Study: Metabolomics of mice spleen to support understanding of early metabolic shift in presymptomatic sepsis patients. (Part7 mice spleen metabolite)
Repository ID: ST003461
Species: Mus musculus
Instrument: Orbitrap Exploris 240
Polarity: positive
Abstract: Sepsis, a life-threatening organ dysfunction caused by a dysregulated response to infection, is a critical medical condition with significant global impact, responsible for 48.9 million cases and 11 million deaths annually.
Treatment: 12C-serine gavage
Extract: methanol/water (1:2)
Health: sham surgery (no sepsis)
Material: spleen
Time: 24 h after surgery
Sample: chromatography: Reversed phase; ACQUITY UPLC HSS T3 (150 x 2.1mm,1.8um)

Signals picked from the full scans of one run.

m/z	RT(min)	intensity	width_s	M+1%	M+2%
784.961	4.72	3.3e5	3	-	-
114.055	4.72	3.2e5	4	-	-
579.687	4.72	3.0e5	3	-	-
653.701	4.72	3.0e5	4	-	-
726.348	4.73	2.0e6	3	-	-
726.098	4.73	1.6e6	3	47	-
645.643	4.73	1.4e6	3	-	-
695.624	4.73	1.2e6	3	-	-
706.264	4.73	1.2e6	4	-	-
245.113	4.73	1.0e6	3	-	-
706.465	4.73	1.0e6	4	-	-
719.070	4.73	8.7e5	3	-	-
829.681	4.73	8.6e5	3	-	-
715.247	4.73	8.5e5	3	-	-
706.165	4.73	8.3e5	4	54	-
696.025	4.73	8.0e5	3	-	-
719.171	4.73	8.0e5	3	-	-
642.242	4.73	7.8e5	4	-	-
581.179	4.73	7.7e5	3	-	-
652.582	4.73	7.4e5	3	-	-
719.270	4.73	7.3e5	3	-	-
815.728	4.73	6.9e5	3	-	-
715.135	4.73	6.7e5	3	-	-
580.021	4.73	6.7e5	3	37	-
869.528	4.73	6.6e5	3	-	-
869.277	4.73	6.6e5	3	58	-
726.724	4.73	6.4e5	3	-	-
653.884	4.73	6.3e5	4	-	-
715.025	4.73	6.0e5	3	68	-
815.477	4.73	5.8e5	3	-	-
706.566	4.73	5.6e5	3	-	-
580.979	4.73	5.6e5	3	-	-
643.723	4.73	5.3e5	3	-	-
311.623	4.73	5.1e5	3	-	-
643.923	4.73	5.0e5	3	-	-
643.622	4.73	4.9e5	3	-	-
653.975	4.73	4.8e5	3	-	-
718.971	4.73	4.2e5	4	-	-
811.528	4.73	4.1e5	3	-	-
416.262	4.73	3.9e5	5	-	-
643.522	4.73	3.7e5	3	-	-
581.080	4.73	3.6e5	3	-	-
799.078	4.73	3.6e5	3	-	-
714.915	4.73	3.4e5	2	-	-
784.516	4.73	3.3e5	5	114	-
272.160	4.73	3.2e5	3	-	-
804.529	4.73	3.2e5	3	-	-
251.106	4.75	2.4e6	3	-	-
726.222	4.75	1.8e6	3	-	-
86.096	4.75	1.7e6	3	-	-
645.532	4.75	1.2e6	3	93	-
645.420	4.75	1.2e6	3	132	-
725.972	4.75	1.1e6	3	136	-
829.824	4.75	9.4e5	3	-	-
343.209	4.75	8.3e5	3	-	-
706.365	4.75	8.2e5	4	-	-
829.968	4.75	7.2e5	3	-	-
263.124	4.75	6.9e5	3	-	-
830.111	4.75	6.3e5	3	-	-
829.539	4.75	6.1e5	3	-	-
645.977	4.75	5.9e5	3	-	-
729.364	4.75	5.6e5	2	-	-
652.783	4.75	5.6e5	3	-	-
676.441	4.75	5.3e5	3	107	-
725.846	4.75	5.1e5	5	-	-
653.793	4.75	5.0e5	3	-	-
784.737	4.75	4.7e5	5	-	-
396.222	4.75	4.4e5	3	-	-
643.823	4.75	4.3e5	5	-	-
581.279	4.75	3.9e5	3	-	-
645.309	4.75	3.6e5	2	-	-
706.065	4.75	3.6e5	3	-	-
736.380	4.75	3.6e5	3	-	-
742.355	4.75	3.6e5	3	-	-
580.093	4.75	3.4e5	3	-	-
652.985	4.75	3.3e5	3	-	-
394.106	4.75	3.3e5	3	-	-
811.927	4.75	3.1e5	3	-	-
742.230	4.75	3.1e5	2	-	-
656.628	4.75	3.0e5	3	-	-
424.217	4.76	8.3e5	3	-	-
516.946	4.76	8.1e5	2	74	-
255.132	4.76	4.5e5	3	-	-
372.142	4.76	3.2e5	2	-	-
605.352	4.77	5.8e5	3	-	-
647.090	4.77	4.4e5	3	-	-
267.134	4.77	4.1e5	3	-	-
647.311	4.77	3.0e5	4	-	-
286.187	4.78	9.8e5	3	-	-
487.251	4.78	7.7e5	3	-	-
219.712	4.78	6.8e5	3	-	-
208.653	4.78	3.1e5	3	-	-
303.145	4.79	2.2e6	3	18	-
238.124	4.79	9.3e5	3	21	-
253.068	4.79	8.4e5	3	-	-
475.241	4.79	5.3e5	3	-	-
166.072	4.79	4.1e5	3	-	-
162.076	4.79	3.7e5	3	-	-
544.315	4.80	2.0e6	3	55	-
313.174	4.80	4.9e5	3	-	-
473.272	4.80	4.4e5	3	92	-
127.050	4.80	4.3e5	3	-	-
323.064	4.80	4.2e5	3	-	-
342.177	4.80	3.3e5	2	-	-
225.087	4.80	3.3e5	3	-	-
242.114	4.81	2.8e6	3	-	-
398.204	4.81	2.5e6	3	15	-
290.135	4.81	1.7e6	3	12	-
319.866	4.81	6.3e5	3	46	-
359.723	4.81	6.0e5	2	-	-
485.326	4.81	5.7e5	3	51	-
127.070	4.81	5.2e5	2	11	-
339.059	4.81	4.7e5	3	-	-
407.207	4.81	4.6e5	3	-	-
417.222	4.82	2.0e6	3	44	-
288.203	4.82	1.6e6	3	13	-
315.194	4.82	5.2e5	3	38	-
281.640	4.82	4.1e5	3	35	-
229.155	4.82	3.8e5	3	-	-
363.698	4.82	3.7e5	3	-	-
272.124	4.82	3.3e5	3	-	-
331.234	4.82	3.0e5	3	-	-
592.655	4.83	2.6e6	3	94	-
258.145	4.83	5.7e5	3	-	-
662.662	4.83	3.7e5	3	46	-
662.911	4.83	3.5e5	3	-	-
404.251	4.83	3.3e5	2	-	-
444.742	4.83	3.1e5	2	-	-
384.188	4.85	1.7e6	3	16	-
400.231	4.85	3.3e5	3	-	-
301.205	4.86	1.3e6	3	32	-
311.124	4.86	1.2e6	3	-	-
318.177	4.86	1.1e6	3	-	-
416.262	4.86	8.1e5	3	-	-
279.101	4.86	5.9e5	5	-	-
315.646	4.86	5.8e5	3	31	-
261.090	4.86	5.7e5	5	-	-
630.285	4.86	4.4e5	3	-	-
183.076	4.86	3.5e5	3	-	-
255.095	4.86	3.4e5	3	-	-
237.163	4.86	3.3e5	3	-	-
656.651	4.86	3.3e5	3	-	-
656.540	4.86	3.2e5	3	-	-
222.656	4.87	1.1e6	3	22	-
517.160	4.87	9.0e5	3	-	-
317.159	4.87	7.4e5	3	-	-
252.159	4.87	7.3e5	8	15	-
359.265	4.87	6.9e5	3	-	-
104.071	4.87	5.3e5	4	-	-
275.125	4.87	4.1e5	2	-	-
260.160	4.87	3.9e5	3	-	-
341.709	4.87	3.3e5	3	-	-
306.166	4.88	2.4e6	3	-	-
445.733	4.88	1.8e6	3	46	-
732.379	4.88	1.4e6	3	39	-
477.249	4.88	1.3e6	3	23	-
345.213	4.88	9.6e5	3	-	-
375.235	4.88	7.8e5	3	-	-
604.896	4.88	5.9e5	2	68	-
187.108	4.88	4.7e5	3	-	-
393.652	4.88	4.1e5	3	-	-
74.060	4.88	3.9e5	20	-	-
288.155	4.88	3.2e5	3	-	-
270.145	4.88	3.2e5	3	-	-
424.207	4.89	1.3e6	4	43	-
335.188	4.89	7.7e5	3	37	-
400.255	4.89	3.7e5	3	28	-
431.261	4.90	1.0e6	3	-	-
336.729	4.90	8.4e5	3	-	-
603.262	4.90	8.3e5	3	-	-
331.198	4.90	4.7e5	3	-	-
366.224	4.90	4.3e5	3	36	-
172.133	4.90	4.0e5	3	-	-
304.187	4.90	3.5e5	3	-	-
345.225	4.90	3.1e5	8	-	-
359.240	4.91	1.8e6	3	-	-
349.185	4.91	1.3e6	3	35	-
384.711	4.91	1.3e6	3	43	-
244.129	4.91	1.2e6	5	-	-
639.358	4.91	8.9e5	3	31	-
237.090	4.91	4.3e5	3	-	-
277.134	4.91	4.3e5	2	-	-
317.218	4.92	2.5e6	3	15	-
415.197	4.92	1.1e6	3	47	-
404.175	4.92	1.0e6	3	-	-
802.455	4.92	8.9e5	3	84	-
401.731	4.92	7.3e5	3	43	-
113.035	4.92	4.8e5	3	-	-
476.277	4.92	4.8e5	5	51	-
426.246	4.92	3.6e5	3	-	-
251.064	4.92	3.6e5	3	-	-
545.297	4.93	1.2e6	2	-	-
153.066	4.93	1.1e6	3	-	-
234.650	4.93	8.8e5	3	-	-
468.293	4.93	6.7e5	3	-	-
272.682	4.93	3.7e5	3	-	-
733.108	4.93	3.7e5	3	97	-
253.118	4.94	3.2e6	3	-	-
206.139	4.94	2.4e6	3	22	-
359.265	4.94	2.1e6	3	16	-
